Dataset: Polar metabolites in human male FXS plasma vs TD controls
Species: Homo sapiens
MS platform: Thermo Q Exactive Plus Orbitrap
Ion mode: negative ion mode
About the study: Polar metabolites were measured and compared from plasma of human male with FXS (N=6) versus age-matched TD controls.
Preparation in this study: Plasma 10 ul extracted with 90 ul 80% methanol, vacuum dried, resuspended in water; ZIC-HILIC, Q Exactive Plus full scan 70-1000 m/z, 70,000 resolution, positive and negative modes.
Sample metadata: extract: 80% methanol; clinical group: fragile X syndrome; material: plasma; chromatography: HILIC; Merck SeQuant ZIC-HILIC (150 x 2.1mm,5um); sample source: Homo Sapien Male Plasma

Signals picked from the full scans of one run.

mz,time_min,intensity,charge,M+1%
332.860,7.28,7.9e5,-,-
330.862,7.28,7.5e5,-,-
102.055,7.28,7.3e5,-,-
142.916,7.28,3.1e5,-,-
140.918,7.28,2.7e5,-,-
134.893,7.28,2.0e5,-,-
410.837,7.28,1.7e5,-,-
408.839,7.28,1.7e5,-,-
297.823,7.28,1.0e5,-,-
334.856,7.28,8.4e4,-,-
301.769,7.28,7.6e4,-,-
221.842,7.28,7.3e4,-,-
312.851,7.28,6.6e4,-,-
257.819,7.29,4.9e5,-,-
255.822,7.29,4.4e5,-,-
259.816,7.29,1.3e5,-,-
260.980,7.30,3.2e5,-,-
255.881,7.30,1.9e5,1,27
178.814,7.30,1.3e5,-,-
289.996,7.30,1.3e5,-,-
256.735,7.30,1.1e5,-,-
264.726,7.30,8.4e4,-,-
136.039,7.30,6.5e4,-,-
224.979,7.31,2.1e5,-,-
333.859,7.31,1.1e5,-,-
331.861,7.31,9.5e4,-,-
96.976,7.33,6.4e5,-,-
212.785,7.33,4.8e5,-,-
218.778,7.33,4.1e5,-,-
260.730,7.33,3.4e5,-,-
258.733,7.33,2.7e5,-,-
262.728,7.33,1.7e5,-,-
94.983,7.33,1.6e5,-,-
220.776,7.33,1.4e5,-,-
256.879,7.33,1.4e5,-,-
268.929,7.33,1.1e5,-,-
304.680,7.33,9.5e4,-,-
226.976,7.33,8.9e4,-,-
140.034,7.33,8.9e4,-,-
302.683,7.33,7.8e4,-,-
306.678,7.33,7.3e4,-,-
253.884,7.33,1.9e5,-,-
270.927,7.35,1.0e5,-,-
164.835,7.38,2.1e5,-,-
207.789,7.38,1.0e5,-,-
80.913,7.38,7.8e4,-,-
109.028,7.38,6.8e4,-,-
253.019,7.38,1.5e5,-,-
259.119,7.38,7.6e4,-,-
132.867,7.40,6.1e5,-,-
182.824,7.40,4.8e5,-,-
167.028,7.40,3.9e5,-,-
239.003,7.40,3.2e5,-,-
167.090,7.40,1.4e5,-,-
94.976,7.40,1.3e5,-,-
238.007,7.40,8.5e4,-,-
143.070,7.40,7.4e4,-,-
299.125,7.40,6.6e4,-,-
260.944,7.40,6.5e4,-,-
262.996,7.40,3.5e5,-,-
328.169,7.40,1.5e5,1,18
257.939,7.40,1.4e5,-,-
417.180,7.40,6.4e4,1,27
120.056,7.42,7.6e5,-,-
175.062,7.42,7.3e5,-,-
93.008,7.42,7.2e5,-,-
186.078,7.42,6.9e5,-,-
82.028,7.42,6.4e5,-,-
107.024,7.42,6.1e5,-,-
124.050,7.42,5.9e5,-,-
96.976,7.42,5.9e5,-,-
110.035,7.42,5.8e5,-,-
147.067,7.42,5.6e5,-,-
163.839,7.42,5.5e5,-,-
162.066,7.42,5.4e5,-,-
150.066,7.42,5.4e5,-,-
82.040,7.42,5.1e5,-,-
198.078,7.42,4.6e5,-,-
172.062,7.42,4.5e5,-,-
95.024,7.42,4.3e5,-,-
202.073,7.42,4.2e5,-,-
108.019,7.42,4.2e5,-,-
260.998,7.42,4.1e5,-,-
187.062,7.42,4.0e5,-,-
177.077,7.42,3.8e5,-,-
293.176,7.42,3.8e5,-,-
144.056,7.42,3.7e5,-,-
160.051,7.42,3.6e5,-,-
125.034,7.42,3.5e5,-,-
133.040,7.42,3.0e5,-,-
173.046,7.42,3.0e5,-,-
173.082,7.42,2.9e5,-,-
190.072,7.42,2.9e5,-,-
119.024,7.42,2.9e5,-,-
99.019,7.42,2.8e5,-,-
166.061,7.42,2.7e5,-,-
210.078,7.42,2.6e5,-,-
188.057,7.42,2.6e5,-,-
180.826,7.42,2.6e5,-,-
152.046,7.42,2.6e5,-,-
200.093,7.42,2.5e5,-,-
146.071,7.42,2.5e5,-,-
225.089,7.42,2.5e5,-,-
213.089,7.42,2.5e5,-,-
184.822,7.42,2.4e5,-,-
158.046,7.42,2.4e5,-,-
160.062,7.42,2.4e5,-,-
183.067,7.42,2.3e5,-,-
123.019,7.42,2.3e5,-,-
138.066,7.42,2.2e5,-,-
228.089,7.42,2.2e5,-,-
136.890,7.42,2.2e5,-,-
177.040,7.42,2.0e5,-,-
114.018,7.42,1.9e5,-,-
201.077,7.42,1.9e5,-,-
97.039,7.42,1.9e5,-,-
162.077,7.42,1.8e5,-,-
139.050,7.42,1.8e5,-,-
174.838,7.42,1.6e5,-,-
148.062,7.42,1.5e5,-,-
226.073,7.42,1.5e5,-,-
203.093,7.42,1.3e5,-,-
230.104,7.42,1.3e5,-,-
173.008,7.42,1.3e5,-,-
167.833,7.42,1.2e5,-,-
252.100,7.42,1.1e5,-,-
316.981,7.42,9.9e4,-,-
215.092,7.42,9.6e4,-,-
175.828,7.42,9.1e4,-,-
155.045,7.42,9.0e4,-,-
227.068,7.42,8.9e4,-,-
257.116,7.42,8.3e4,-,-
264.101,7.42,8.2e4,-,-
376.866,7.42,7.8e4,-,-
157.907,7.42,7.6e4,-,-
231.088,7.42,7.2e4,-,-
254.105,7.42,6.8e4,-,-
281.116,7.42,6.4e4,-,-
230.904,7.43,8.9e4,-,-
165.836,7.45,5.3e5,-,-
210.938,7.45,1.4e5,-,-
97.003,7.45,1.2e5,-,-
150.041,7.45,9.5e4,-,-
269.901,7.45,6.5e4,-,-
138.874,7.47,5.7e5,-,-
136.876,7.47,5.2e5,-,-
259.921,7.47,3.2e5,1,8
289.070,7.47,3.0e5,1,23
245.043,7.47,2.3e5,-,-
140.871,7.47,2.0e5,-,-
174.954,7.47,1.6e5,-,-
168.832,7.47,1.4e5,-,-
197.957,7.47,1.4e5,-,-
252.941,7.47,1.3e5,-,-
114.030,7.47,1.1e5,-,-
247.093,7.48,1.8e5,-,-
315.905,7.48,1.0e5,-,-
278.929,7.48,9.4e4,-,-
164.839,7.50,7.5e5,-,-
287.912,7.50,6.4e5,1,12
310.902,7.50,5.5e5,1,21
198.954,7.50,5.3e5,-,-
364.889,7.50,4.9e5,1,22
292.892,7.50,4.4e5,-,-
257.925,7.50,4.1e5,-,-
268.902,7.50,3.6e5,-,-
212.928,7.50,3.0e5,-,-
377.086,7.50,2.7e5,-,-
275.935,7.50,2.7e5,-,-
182.074,7.50,2.5e5,-,-
346.891,7.50,2.4e5,1,19
145.061,7.50,1.8e5,-,-
215.067,7.50,1.7e5,-,-
217.083,7.50,1.3e5,-,-
379.082,7.50,1.0e5,1,16
155.946,7.50,1.0e5,-,-
137.939,7.50,8.6e4,-,-
174.946,7.50,7.7e4,-,-
257.036,7.50,6.3e4,-,-
246.057,7.50,4.5e5,1,14
270.899,7.50,1.2e5,-,-
510.876,7.50,8.9e4,1,34
442.867,7.50,8.3e4,-,-
233.924,7.52,7.7e5,1,16
234.921,7.52,5.2e5,-,-
146.866,7.52,4.9e5,-,-
144.869,7.52,4.3e5,-,-
311.912,7.52,4.2e5,-,-
134.882,7.52,3.6e5,-,-
370.869,7.52,2.3e5,1,21
105.018,7.52,2.3e5,-,-
335.902,7.52,2.0e5,-,-
260.918,7.52,1.7e5,-,-
396.865,7.52,1.6e5,1,37
233.078,7.52,1.6e5,-,-
290.906,7.52,1.5e5,-,-
156.042,7.52,1.3e5,-,-
82.945,7.52,1.2e5,-,-
118.021,7.52,1.1e5,-,-
268.801,7.52,1.1e5,-,-
